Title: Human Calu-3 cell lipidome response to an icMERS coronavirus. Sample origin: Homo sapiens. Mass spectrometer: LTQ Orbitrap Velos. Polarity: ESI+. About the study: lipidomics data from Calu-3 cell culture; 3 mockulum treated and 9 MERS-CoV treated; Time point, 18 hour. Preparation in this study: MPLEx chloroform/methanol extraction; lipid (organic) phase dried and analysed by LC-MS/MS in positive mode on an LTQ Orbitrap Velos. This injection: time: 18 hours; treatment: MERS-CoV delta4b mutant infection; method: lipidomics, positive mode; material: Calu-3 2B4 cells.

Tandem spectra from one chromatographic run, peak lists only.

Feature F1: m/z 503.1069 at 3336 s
strong (>30%): 344.976 326.966 299.062 281.051 149.045 147.066
medium (5-30%): 415.037 359.029 341.018 239.095 221.084 167.055
weak (<5%): 399.007 324.986 225.043

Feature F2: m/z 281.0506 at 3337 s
strong (>30%): 264.208 263.132
medium (5-30%): 267.054 246.199 245.282 185.105 165.127 151.150
weak (<5%): 227.134 206.079 195.166 193.080 182.175 181.167 180.140 170.133 153.048 142.060 136.860 113.093 95.102

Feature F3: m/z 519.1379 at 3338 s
strong (>30%): 299.062 281.051 149.045
medium (5-30%): 415.037 359.030 344.977 341.016 326.964 223.064 221.084 167.055 147.065
weak (<5%): 467.790 335.861 320.135 285.242 248.978 207.028 194.813 131.116 124.953 97.899

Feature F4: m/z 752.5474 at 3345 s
strong (>30%): 734.650 392.310 391.322 390.327 389.358 388.335 366.297 365.306 364.322
medium (5-30%): 733.655 387.353 363.334 362.329 361.322
weak (<5%): 693.684 611.726 267.266 266.293

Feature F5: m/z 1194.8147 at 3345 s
strong (>30%): 788.481 732.418 731.413 676.354 675.353 620.294 619.290 564.231 563.227 219.174
medium (5-30%): 900.603 899.606 844.543 843.533 787.476 730.294 729.303 712.282 527.297 415.174 220.177 205.122

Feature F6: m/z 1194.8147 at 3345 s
strong (>30%): 898.500 842.545 841.652 786.447 785.378 732.550 731.555 730.386 729.384 676.487 675.478 563.332
medium (5-30%): 954.659 900.721 897.485 844.638 840.872 788.624 787.635 620.417 619.406 564.320

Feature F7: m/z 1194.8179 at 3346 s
strong (>30%): 897.366 841.367 785.282 731.512 729.286 675.451 619.371 563.306
medium (5-30%): 953.473 899.698 843.646 840.199 787.541
weak (<5%): 898.236 896.047 842.294 786.131 783.565 727.705

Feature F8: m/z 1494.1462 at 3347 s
strong (>30%): 760.658 734.624
medium (5-30%): 1435.211 943.656 774.717 748.690
weak (<5%): 917.807 761.757

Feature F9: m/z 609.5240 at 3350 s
strong (>30%): 591.667 355.058 279.237
medium (5-30%): 592.550 590.823 573.618 553.533 551.472 521.719 517.522 451.493 371.195 357.270 305.254 287.236 285.253 277.263 271.279 269.234 267.222 261.317 199.146

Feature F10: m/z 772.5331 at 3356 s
strong (>30%): 729.565 184.007
medium (5-30%): 649.619 631.627
weak (<5%): 507.429 412.299 386.352 185.007

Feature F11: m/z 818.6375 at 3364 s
strong (>30%): 760.704 759.575 183.982
medium (5-30%): 800.714 758.687 633.731
weak (<5%): 782.726 746.484 677.624 635.682 632.959 552.352 508.589 309.347

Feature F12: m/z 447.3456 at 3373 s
strong (>30%): 307.191 289.126 141.054
medium (5-30%): 148.936 99.064 85.040
weak (<5%): 431.172 429.427 287.821 83.057

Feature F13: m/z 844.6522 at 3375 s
strong (>30%): 786.751 785.651 659.750
medium (5-30%): 826.771 784.619 762.617 703.757 645.731 588.420 262.276 184.033
weak (<5%): 827.708 812.863 808.839 802.808 801.772 690.711 661.624 649.795 561.422 558.727 506.411

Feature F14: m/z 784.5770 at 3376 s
strong (>30%): 725.541 724.605
medium (5-30%): 723.785 601.576 600.588
weak (<5%): 741.553 599.567 183.999

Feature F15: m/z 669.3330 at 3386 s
strong (>30%): 652.207 339.974 295.272
medium (5-30%): 277.229
weak (<5%): 650.717

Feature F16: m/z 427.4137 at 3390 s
strong (>30%): 409.438
medium (5-30%): 355.427 315.281 287.170 269.248 185.041
weak (<5%): 410.449 371.321 203.120 128.929

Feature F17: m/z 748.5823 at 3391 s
strong (>30%): 705.536 183.967
medium (5-30%): 607.596 385.277 364.263
weak (<5%): 730.721 704.655 625.650 606.613 605.611 386.292 311.290 227.129 184.883

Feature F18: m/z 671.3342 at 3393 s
strong (>30%): 654.301 295.269
medium (5-30%): 653.506 342.112 341.111 340.070 297.248 296.260 277.332
weak (<5%): 652.424 482.347 278.244 139.181

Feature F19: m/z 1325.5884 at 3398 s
strong (>30%): 1307.593 1265.980 1264.982 788.760 787.945 786.755 594.415
medium (5-30%): 1268.086 1245.456 1237.287 1227.876 1099.727 1068.077 1016.948 982.863 963.605 945.610 809.674 760.740 760.100 705.797 644.531

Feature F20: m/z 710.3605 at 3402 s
strong (>30%): 667.598
medium (5-30%): 693.746 692.787 691.736 666.466 653.689 585.670 386.337 267.246
weak (<5%): 650.757 608.698 587.709 586.706 563.641 555.939 543.747 427.470 421.417 398.460 369.302 185.058 184.114

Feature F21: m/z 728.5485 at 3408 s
strong (>30%): 365.295 364.292 363.289
medium (5-30%): 669.489 366.266 339.290
weak (<5%): 587.543 523.508 338.277 337.275 267.287 266.284 146.982 109.101 95.085

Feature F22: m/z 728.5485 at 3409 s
strong (>30%): 366.288 365.288 364.314
medium (5-30%): 710.635 669.566 587.601 390.367 363.316
weak (<5%): 711.773 392.372 391.385 389.413

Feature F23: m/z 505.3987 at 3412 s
strong (>30%): 487.493
medium (5-30%): 496.720 488.437 469.490 463.354 447.387 445.516 439.659 331.298 299.321 291.343 283.148 266.328 256.283
weak (<5%): 461.450 458.807 455.740 417.340 411.412 355.393 351.433 225.222

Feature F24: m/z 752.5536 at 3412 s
strong (>30%): 363.289
medium (5-30%): 390.277 388.293 292.300 95.085
weak (<5%): 389.297 361.268 360.261 135.117 133.101 131.085 121.101 119.085 109.101 107.085 93.070

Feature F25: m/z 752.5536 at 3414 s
strong (>30%): 390.334
medium (5-30%): 734.670 611.643 393.345 392.334 365.322 364.286 363.336
weak (<5%): 394.353 388.358 366.352 361.335

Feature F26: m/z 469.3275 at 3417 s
strong (>30%): 451.454 329.244
medium (5-30%): 460.706 452.545 440.737 437.449 435.773 434.473 433.375 427.517 415.366 411.264 399.343 397.466 385.389 381.341 330.229 326.357 313.295 279.202 251.175 123.031

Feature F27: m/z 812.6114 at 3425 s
strong (>30%): 627.579 183.972
medium (5-30%): 812.611 753.669 752.575 725.558 605.639 207.929 185.008
weak (<5%): 794.764 751.649 714.684 631.780 628.606 528.304

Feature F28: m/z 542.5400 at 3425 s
strong (>30%): 524.531
medium (5-30%): 506.520 303.309 286.302 285.298 284.295 267.287
weak (<5%): 522.523 304.312 268.290 266.284 258.271 257.267 256.263

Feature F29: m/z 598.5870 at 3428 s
strong (>30%): 581.574 580.608 493.473
medium (5-30%): 590.926 579.749 553.259 540.626 538.440 521.603 479.537 465.454 437.453 300.294 293.265
weak (<5%): 571.725 542.502 497.322 367.411 325.348 294.252 157.039 143.067

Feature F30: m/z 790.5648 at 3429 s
strong (>30%): 649.516 184.073
medium (5-30%): 747.493 731.498 627.534 607.506 186.078 185.077 164.008 146.982 120.966
weak (<5%): 667.530 585.524 463.222 341.305 187.081
